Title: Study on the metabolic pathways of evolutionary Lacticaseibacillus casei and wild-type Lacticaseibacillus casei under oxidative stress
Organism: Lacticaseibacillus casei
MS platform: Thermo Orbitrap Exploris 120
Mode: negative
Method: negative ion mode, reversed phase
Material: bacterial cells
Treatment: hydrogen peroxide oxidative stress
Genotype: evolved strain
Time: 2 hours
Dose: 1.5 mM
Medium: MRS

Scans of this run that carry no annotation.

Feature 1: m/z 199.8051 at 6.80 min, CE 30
<mass>199.8052 162.8393 164.8363 99.9260</mass>
<RelativeIntensity>1.000 0.549 0.488 0.070</RelativeIntensity>

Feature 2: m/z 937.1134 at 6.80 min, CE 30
<mass>100.9337 144.9236 171.0070 116.9288 152.9958 868.5605 101.9335</mass>
<RelativeIntensity>1.000 0.271 0.099 0.068 0.045 0.033 0.028</RelativeIntensity>

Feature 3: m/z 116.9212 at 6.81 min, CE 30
<mass>99.9258</mass>
<RelativeIntensity>1.000</RelativeIntensity>

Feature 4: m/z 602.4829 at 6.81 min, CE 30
<mass>602.4827 66.9436 255.2324 347.2237 350.2403 66.9383</mass>
<RelativeIntensity>1.000 0.045 0.015 0.006 0.006 0.006</RelativeIntensity>

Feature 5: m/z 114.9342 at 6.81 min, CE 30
<mass>114.9341 99.9258 97.9313 71.0138</mass>
<RelativeIntensity>1.000 0.054 0.022 0.011</RelativeIntensity>

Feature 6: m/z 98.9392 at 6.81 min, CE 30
<mass>98.9391 55.0188</mass>
<RelativeIntensity>1.000 0.006</RelativeIntensity>

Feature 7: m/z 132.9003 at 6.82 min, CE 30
<mass>115.9208 100.9337 132.9006 116.9206</mass>
<RelativeIntensity>1.000 0.248 0.161 0.026</RelativeIntensity>

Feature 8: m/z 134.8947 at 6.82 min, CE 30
<mass>134.8947 117.9181</mass>
<RelativeIntensity>1.000 0.009</RelativeIntensity>

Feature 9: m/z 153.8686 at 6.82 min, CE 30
<mass>153.8687 129.9395</mass>
<RelativeIntensity>1.000 0.006</RelativeIntensity>

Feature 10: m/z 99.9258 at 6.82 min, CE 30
<mass>99.9258 83.9309</mass>
<RelativeIntensity>1.000 0.025</RelativeIntensity>

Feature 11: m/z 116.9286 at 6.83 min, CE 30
<mass>116.9287 99.9258</mass>
<RelativeIntensity>1.000 0.020</RelativeIntensity>

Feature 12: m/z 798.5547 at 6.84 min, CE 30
<mass>116.9286 114.9341 99.9259 117.9288</mass>
<RelativeIntensity>1.000 0.049 0.029 0.026</RelativeIntensity>

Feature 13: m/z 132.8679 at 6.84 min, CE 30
<mass>115.9207 100.9337 132.8680</mass>
<RelativeIntensity>1.000 0.253 0.169</RelativeIntensity>

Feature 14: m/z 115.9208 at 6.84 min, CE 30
<mass>115.9207 99.9258</mass>
<RelativeIntensity>1.000 0.034</RelativeIntensity>

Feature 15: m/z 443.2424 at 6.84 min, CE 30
<mass>359.1537 427.2162 175.1165 226.9486 116.9291 238.8336 102.9571 98.8595 253.0720 112.9856 231.1432 224.1849 71.9477 59.0414</mass>
<RelativeIntensity>1.000 0.515 0.280 0.170 0.148 0.120 0.115 0.112 0.098 0.097 0.096 0.088 0.087 0.083</RelativeIntensity>

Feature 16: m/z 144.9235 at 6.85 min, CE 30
<mass>100.9337 101.9338</mass>
<RelativeIntensity>1.000 0.023</RelativeIntensity>

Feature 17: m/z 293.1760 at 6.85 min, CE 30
<mass>221.1550 236.1053 293.1786 220.1469 71.0140 134.8951 226.9448 236.1360 96.9604 222.1577 226.9704 237.1102 116.9274</mass>
<RelativeIntensity>1.000 0.904 0.511 0.340 0.072 0.052 0.047 0.039 0.038 0.037 0.035 0.033 0.031</RelativeIntensity>

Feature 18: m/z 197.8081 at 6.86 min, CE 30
<mass>197.8081 162.8392 160.8423</mass>
<RelativeIntensity>1.000 0.741 0.283</RelativeIntensity>

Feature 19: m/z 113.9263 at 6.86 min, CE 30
<mass>113.9263 97.9313 44.9982 46.0015</mass>
<RelativeIntensity>1.000 0.038 0.032 0.018</RelativeIntensity>

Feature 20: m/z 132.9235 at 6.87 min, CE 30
<mass>115.9207 132.9234 100.9336 116.9205</mass>
<RelativeIntensity>1.000 0.349 0.245 0.025</RelativeIntensity>

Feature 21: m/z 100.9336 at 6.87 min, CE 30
<mass>100.9336 99.9258</mass>
<RelativeIntensity>1.000 0.014</RelativeIntensity>

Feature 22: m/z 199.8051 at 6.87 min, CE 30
<mass>199.8051 162.8393 164.8362 99.9259</mass>
<RelativeIntensity>1.000 0.592 0.508 0.092</RelativeIntensity>

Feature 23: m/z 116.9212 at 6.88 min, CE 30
<mass>99.9258</mass>
<RelativeIntensity>1.000</RelativeIntensity>

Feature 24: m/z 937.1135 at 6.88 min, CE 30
<mass>100.9336 144.9234 116.9286 171.0073 868.5677 226.9529 869.5519 152.9960 101.9343 99.9260</mass>
<RelativeIntensity>1.000 0.338 0.094 0.058 0.034 0.033 0.032 0.030 0.022 0.021</RelativeIntensity>

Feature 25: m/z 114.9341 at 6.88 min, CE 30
<mass>114.9341 99.9258 97.9313 71.0138</mass>
<RelativeIntensity>1.000 0.059 0.021 0.014</RelativeIntensity>

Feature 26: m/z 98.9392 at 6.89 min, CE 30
<mass>98.9391 55.0189</mass>
<RelativeIntensity>1.000 0.005</RelativeIntensity>

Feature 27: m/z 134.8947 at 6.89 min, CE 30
<mass>134.8947 117.9184</mass>
<RelativeIntensity>1.000 0.008</RelativeIntensity>

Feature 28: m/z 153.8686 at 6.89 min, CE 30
<mass>153.8687 136.8987 61.0714</mass>
<RelativeIntensity>1.000 0.007 0.007</RelativeIntensity>

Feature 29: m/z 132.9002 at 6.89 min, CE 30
<mass>115.9208 100.9337 132.9007 116.9207</mass>
<RelativeIntensity>1.000 0.250 0.139 0.021</RelativeIntensity>

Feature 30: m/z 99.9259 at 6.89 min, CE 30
<mass>99.9258 83.9309</mass>
<RelativeIntensity>1.000 0.021</RelativeIntensity>
